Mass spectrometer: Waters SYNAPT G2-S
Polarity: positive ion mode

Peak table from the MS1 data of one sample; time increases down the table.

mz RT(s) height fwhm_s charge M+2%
984.208 33 7.9e2 26 - -
855.632 35 8.4e2 15 - -
306.297 35 6.9e2 20 - -
270.271 35 6.0e2 34 - -
983.211 39 1.1e3 28 - -
815.586 39 7.0e2 28 - -
844.623 42 8.6e2 17 - -
1054.220 44 1.6e3 45 - -
429.070 44 6.8e2 26 - -
341.005 46 7.9e2 15 - -
832.621 46 5.3e2 47 - -
827.597 46 5.2e2 55 - -
873.664 50 5.2e2 57 - -
845.634 53 1.0e3 9 - -
1128.231 55 1.4e3 40 - -
337.220 55 4.9e2 22 - -
909.207 57 9.0e2 21 - -
830.619 57 8.2e2 10 - -
845.625 57 6.6e2 11 - -
947.217 57 5.0e2 21 - -
841.607 59 1.1e3 49 - -
1058.222 59 6.8e2 56 - -
523.447 59 5.1e2 13 - -
710.155 61 9.6e2 11 - -
871.646 61 9.2e2 28 1 -
897.670 61 8.5e2 51 1 -
849.718 61 5.0e2 34 1 -
906.197 63 3.0e3 34 - -
1131.232 63 9.8e2 77 1 -
549.456 63 7.3e2 38 - -
693.139 63 6.9e2 77 - -
827.655 63 6.8e2 27 - -
848.711 63 5.6e2 32 - -
823.702 63 5.2e2 15 - -
544.878 63 5.0e2 36 - -
855.623 66 1.1e3 54 - -
984.212 66 8.2e2 25 - -
808.686 66 5.8e2 51 - -
820.683 66 5.5e2 45 - -
923.683 66 5.1e2 48 1 -
843.625 68 2.3e3 51 - -
467.181 68 2.1e3 6 - -
841.614 68 1.0e3 25 1 -
883.651 68 9.6e2 43 - -
829.612 70 1.5e3 58 - -
815.599 70 1.2e3 32 - -
551.470 70 9.2e2 34 - -
836.715 70 6.1e2 47 - -
921.666 70 5.8e2 27 - -
228.225 70 5.2e2 55 - -
316.273 70 4.8e2 35 - -
983.201 72 1.2e3 28 - -
855.634 72 1.0e3 17 1 -
822.697 72 8.1e2 32 - -
818.619 72 7.9e2 28 1 -
523.440 72 6.4e2 38 1 -
789.583 72 5.5e2 34 - -
896.658 72 5.1e2 44 - -
857.641 74 1.8e3 40 1 -
139.915 74 1.6e3 40 - -
844.629 74 1.4e3 44 - -
537.136 74 1.4e3 64 - -
870.642 74 1.1e3 62 - -
688.163 74 6.3e2 36 - -
898.668 74 5.3e2 46 - -
831.624 76 1.4e3 64 1 25
845.640 76 1.3e3 42 1 25
1055.227 76 1.2e3 13 - -
577.485 76 6.2e2 44 - -
308.921 76 4.8e2 38 - -
130.066 80 3.3e3 7 - -
895.657 80 8.9e2 38 - -
830.614 80 7.7e2 38 - -
537.456 80 6.8e2 47 - -
332.883 80 5.6e2 11 - -
846.633 80 5.5e2 33 1 -
179.033 82 1.9e3 17 - -
817.612 82 1.4e3 34 - -
269.957 82 1.3e3 13 - -
267.960 82 1.3e3 13 - -
103.958 82 8.3e2 11 - -
181.031 82 7.9e2 25 - -
803.600 82 7.5e2 62 - -
810.697 82 6.1e2 31 - -
120.983 82 5.4e2 33 - -
144.982 82 4.8e2 42 - -
869.640 84 1.9e3 47 - -
871.655 84 1.3e3 51 - -
859.648 84 7.6e2 49 - -
1056.209 84 6.6e2 15 - -
885.672 84 5.4e2 17 - -
881.632 86 5.7e2 27 - -
817.621 88 8.6e2 9 - -
816.602 88 6.0e2 29 - -
884.660 88 5.4e2 40 - -
834.184 90 2.9e3 11 - -
176.873 90 9.3e2 31 - -
897.662 90 8.4e2 48 - -
872.660 90 7.7e2 49 - -
885.660 90 7.6e2 13 - -
818.612 90 5.6e2 36 - -
354.268 93 6.6e2 11 - -
202.176 93 5.0e2 65 - -
258.271 95 2.7e3 11 - -
337.221 95 1.2e3 21 - -
907.196 99 3.7e3 17 1 44
906.196 99 3.5e3 40 - -
503.082 99 5.3e2 38 - -
705.088 99 4.8e2 19 1 -
230.242 101 2.7e3 15 - -
464.259 104 1.2e6 8 1 -
337.238 104 3.2e4 10 - -
486.238 104 1.2e4 10 - -
413.246 104 4.0e3 8 1 -
183.113 104 2.7e3 8 - -
560.231 106 7.7e3 14 1 -
592.174 106 4.5e3 6 1 -
494.258 106 3.2e3 16 - -
437.241 106 1.8e3 6 - -
596.298 106 1.2e3 8 - -
203.219 108 2.5e3 21 - -
239.216 108 1.8e3 34 - -
84.083 108 1.1e3 21 - -
170.163 108 1.0e3 29 - -
130.143 108 5.6e2 38 - -
171.147 108 5.0e2 27 - -
227.217 110 3.3e3 23 1 -
982.207 110 2.5e3 183 - -
908.202 110 1.9e3 17 - -
99.094 110 8.7e2 25 - -
225.202 110 7.4e2 15 - -
213.203 110 6.2e2 27 - -
141.138 110 5.6e2 19 - -
447.228 112 4.3e3 23 - -
432.259 112 2.1e3 23 - -
497.452 112 1.3e3 11 2 -
215.218 112 8.9e2 25 - -
375.262 112 6.3e2 23 - -
1054.219 118 1.9e3 147 - -
260.178 118 1.7e3 15 - -
211.141 118 7.6e2 17 - -
415.262 118 7.3e2 15 - -
366.393 118 4.9e2 40 - -
412.265 120 5.6e4 11 1 -
488.272 120 2.7e4 11 1 -
430.274 120 2.6e4 11 1 -
504.245 120 1.2e4 11 1 10
337.239 120 1.1e4 15 - -
510.252 120 5.8e3 11 1 -
524.341 120 4.8e3 9 1 -
526.225 120 4.5e3 11 1 11
448.282 120 2.2e3 11 1 -
542.199 120 2.0e3 11 1 -
448.231 120 1.2e3 23 - -
211.144 120 8.5e2 15 - -
617.014 120 5.4e2 25 - -
836.187 120 5.2e2 11 - -
818.310 120 5.1e2 9 - -
355.248 122 5.5e4 25 1 -
373.257 122 1.3e4 23 1 -
431.256 122 7.5e3 25 - -
453.236 122 2.0e3 23 - -
1059.215 122 5.5e2 40 - -
449.228 122 5.5e2 27 - -
111.093 122 5.3e2 50 - -
391.265 122 4.8e2 25 - -
751.184 124 2.6e3 357 1 -
426.301 124 1.7e3 38 1 -
245.147 124 7.3e2 21 - -
460.455 124 7.0e2 112 - -
693.136 124 6.1e2 76 - -
822.698 126 1.1e3 33 - -
523.443 126 9.7e2 25 - -
402.389 126 7.2e2 69 - -
824.706 128 7.5e2 21 - -
828.660 131 5.7e2 31 - -
316.273 131 5.1e2 89 - -
459.451 133 3.3e3 281 - -
850.721 133 9.1e2 17 - -
827.661 133 6.2e2 13 - -
538.229 135 3.1e3 21 - -
332.344 135 1.9e3 57 - -
549.457 135 8.2e2 35 - -
848.718 135 8.1e2 25 1 -
510.231 135 6.9e2 21 - -
818.302 135 6.3e2 23 - -
576.195 135 5.8e2 23 - -
853.668 135 5.4e2 46 - -
575.469 135 5.2e2 15 - -
864.737 135 5.0e2 47 1 -
304.288 137 4.6e4 264 1 3
240.262 137 1.3e4 240 1 -
332.393 137 5.7e3 47 - -
869.639 137 2.7e3 30 - -
897.666 137 1.9e3 61 1 -
212.233 137 1.5e3 101 1 -
551.472 137 1.2e3 25 1 -
896.656 137 1.1e3 23 - -
827.651 137 8.3e2 34 - -
537.456 137 8.2e2 108 1 -
565.485 137 6.9e2 34 - -
532.199 137 5.9e2 19 - -
539.132 137 5.1e2 17 - -
881.642 137 4.8e2 49 - -
332.318 139 3.9e5 266 1 2
857.640 139 3.4e3 38 1 -
845.638 139 3.0e3 32 - -
550.596 139 1.9e3 63 1 -
829.612 139 1.6e3 34 1 -
242.277 139 1.6e3 61 - -
469.208 139 1.1e3 51 - -
815.599 139 1.1e3 21 - -
841.610 139 9.8e2 38 1 -
570.563 139 9.7e2 53 - -
910.191 139 8.6e2 44 - -
388.376 139 8.3e2 83 1 -
489.209 139 7.9e2 25 - -
823.703 139 7.9e2 29 - -
241.172 139 7.8e2 36 - -
841.668 139 7.5e2 29 1 -
810.697 139 6.9e2 29 - -
924.687 139 6.9e2 38 - -
527.162 139 6.0e2 41 - -
855.679 139 5.4e2 74 1 -
360.347 143 7.4e4 270 1 4
514.506 143 1.1e4 281 1 8
684.160 143 1.0e4 175 1 50
758.172 143 9.6e3 174 1 61
458.448 143 9.5e3 323 - -
486.477 143 7.7e3 281 - -
610.147 143 7.5e3 163 - -
833.184 143 4.7e3 180 1 44
284.321 143 4.2e3 206 1 -
612.145 143 3.9e3 156 - -
843.626 143 3.6e3 38 1 -
871.653 143 3.5e3 47 1 20
980.208 143 3.0e3 185 1 -
268.291 143 2.7e3 264 - -
1055.222 143 2.6e3 51 1 48
831.626 143 2.6e3 33 1 17
1128.232 143 2.2e3 61 1 101
160.900 143 2.2e3 87 - -
859.649 143 1.9e3 25 1 -
326.365 143 1.8e3 195 - -
817.612 143 1.8e3 27 1 25
983.206 143 1.7e3 65 - -
885.666 143 1.6e3 27 - -
850.728 143 1.3e3 49 - -
873.205 143 1.0e3 11 - -
947.221 143 1.0e3 25 - -
836.707 143 9.7e2 42 - -
824.713 143 9.0e2 89 - -
796.684 143 8.5e2 51 1 -
921.663 143 7.9e2 25 1 -
847.644 143 7.4e2 25 - -
357.252 143 7.4e2 11 - -
808.688 143 7.3e2 33 - -
846.630 143 6.8e2 21 - -
848.710 143 6.7e2 68 1 -
874.302 143 6.7e2 23 - -
925.685 143 6.6e2 15 - -
346.331 143 6.3e2 36 - -
354.270 143 6.2e2 34 - -
877.744 143 5.7e2 25 1 -
554.179 143 5.7e2 35 - -
827.596 143 5.4e2 25 - -
376.343 143 5.2e2 15 - -
913.692 143 4.8e2 13 - -
855.626 145 1.4e3 36 1 -
803.597 145 9.4e2 34 1 -
348.310 145 8.0e2 32 - -
900.681 145 5.9e2 15 - -
332.876 145 4.8e2 30 - -
870.642 147 1.4e3 45 - -
83.088 147 1.0e3 25 - -
898.661 147 8.7e2 19 - -
511.190 147 7.0e2 13 - -
341.003 147 6.8e2 63 - -
337.219 147 6.2e2 40 - -
505.181 147 6.0e2 29 - -
312.350 147 5.5e2 40 - -
763.169 147 5.0e2 29 - -
158.095 149 2.0e3 71 - -
883.654 149 1.8e3 45 1 -
429.067 149 8.4e2 95 - -
356.055 149 7.6e2 34 - -
516.229 149 5.0e2 40 - -
182.188 151 1.3e5 53 1 1
100.114 151 2.7e3 67 - -
687.158 151 2.3e3 165 - -
144.927 151 2.3e3 65 - -
355.054 151 1.9e3 137 - -
281.041 151 1.5e3 133 - -
128.954 151 1.4e3 42 - -
923.681 151 1.3e3 53 - -
895.651 151 1.2e3 47 - -
836.184 151 9.7e2 57 1 -
925.697 151 7.3e2 21 - -
829.665 151 5.5e2 53 - -
909.665 151 5.1e2 34 1 -
846.643 153 1.2e3 69 - -
984.200 153 9.0e2 65 - -
911.685 153 8.4e2 11 - -
689.154 153 5.0e2 43 - -
836.718 156 8.9e2 15 - -
577.486 156 8.1e2 44 - -
851.730 156 5.9e2 40 - -
176.873 158 8.9e2 61 - -
269.295 158 7.2e2 49 - -
431.067 158 5.2e2 21 - -
516.219 160 7.5e2 27 1 -
1131.246 160 5.8e2 17 - -
306.299 160 5.3e2 13 - -
613.145 162 1.6e3 148 - -
876.741 162 7.4e2 109 - -
810.698 162 5.8e2 55 - -
523.442 162 5.1e2 47 - -
538.133 164 1.1e3 87 - -
503.079 164 8.0e2 61 - -
202.176 164 6.4e2 45 - -
368.408 164 6.3e2 87 - -
859.662 166 8.8e2 31 - -
551.604 166 7.6e2 27 - -
372.294 166 6.5e2 15 - -
710.161 169 9.9e2 177 - -
910.197 169 9.2e2 76 1 -
1132.238 169 6.8e2 45 1 -
422.451 169 5.8e2 49 - -
838.726 169 5.6e2 55 1 -
415.016 171 7.5e2 34 - -
228.225 171 6.2e2 49 - -
123.941 171 4.8e2 15 - -
348.312 175 6.3e2 29 - -
811.704 175 5.2e2 25 - -
688.150 177 9.3e2 27 - -
731.088 177 7.0e2 17 - -
539.134 177 6.7e2 9 - -
402.339 177 4.9e2 21 - -
1055.222 179 2.1e3 87 - -
282.041 179 6.0e2 25 - -
214.248 183 2.9e3 178 - -
831.636 183 7.1e2 19 - -
900.688 183 6.5e2 67 - -
241.174 183 6.4e2 63 - -
886.670 185 8.1e2 17 - -
337.220 187 5.8e2 47 - -
924.681 187 5.4e2 63 - -
831.627 189 1.3e3 27 - -
885.651 189 5.9e2 23 - -
909.199 191 1.6e3 21 - -
1129.232 194 1.3e3 93 - -
642.131 194 9.6e2 63 - -
688.163 194 4.9e2 19 - -
611.148 196 4.0e3 160 - -
537.135 196 1.6e3 141 - -
512.257 196 7.4e2 63 - -
836.718 196 6.4e2 27 - -
537.461 198 5.8e2 29 - -
688.157 200 1.1e3 129 - -
316.236 200 6.7e2 19 - -
269.090 202 1.4e3 202 - -
685.119 202 9.0e2 34 - -
762.178 202 8.3e2 23 - -
140.002 202 7.4e2 55 - -
577.485 202 7.3e2 31 - -
312.351 202 5.6e2 49 - -
568.204 204 1.1e3 61 - -
910.188 204 1.1e3 19 - -
836.710 204 9.0e2 11 - -
626.163 204 7.9e2 9 - -
543.200 204 7.6e2 79 - -
602.147 204 5.4e2 34 - -
114.894 204 4.9e2 110 - -
432.280 207 9.6e2 79 - -
711.164 207 7.0e2 27 - -
544.194 207 5.1e2 36 - -
669.147 209 1.3e3 57 1 55
568.207 209 1.0e3 65 1 51
1132.228 209 5.7e2 31 - -
228.222 209 5.0e2 15 - -
542.197 211 2.7e3 71 - -
752.185 211 1.4e3 78 - -
139.915 211 1.2e3 148 - -
586.176 211 7.0e2 41 - -
687.119 211 6.6e2 70 - -
693.135 211 5.4e2 31 - -
897.674 213 9.8e2 17 1 -
836.180 213 7.6e2 70 1 -
817.609 215 8.1e2 21 - -
402.390 215 6.8e2 89 - -
320.234 215 5.6e2 25 - -
660.101 215 4.9e2 78 - -
595.222 217 7.3e2 89 - -
925.689 217 6.6e2 13 - -
876.731 217 4.9e2 17 - -
338.242 223 1.4e3 82 1 -
341.004 223 7.0e2 73 - -
614.142 223 6.9e2 25 - -
209.128 223 6.2e2 61 - -
864.746 223 5.3e2 63 - -
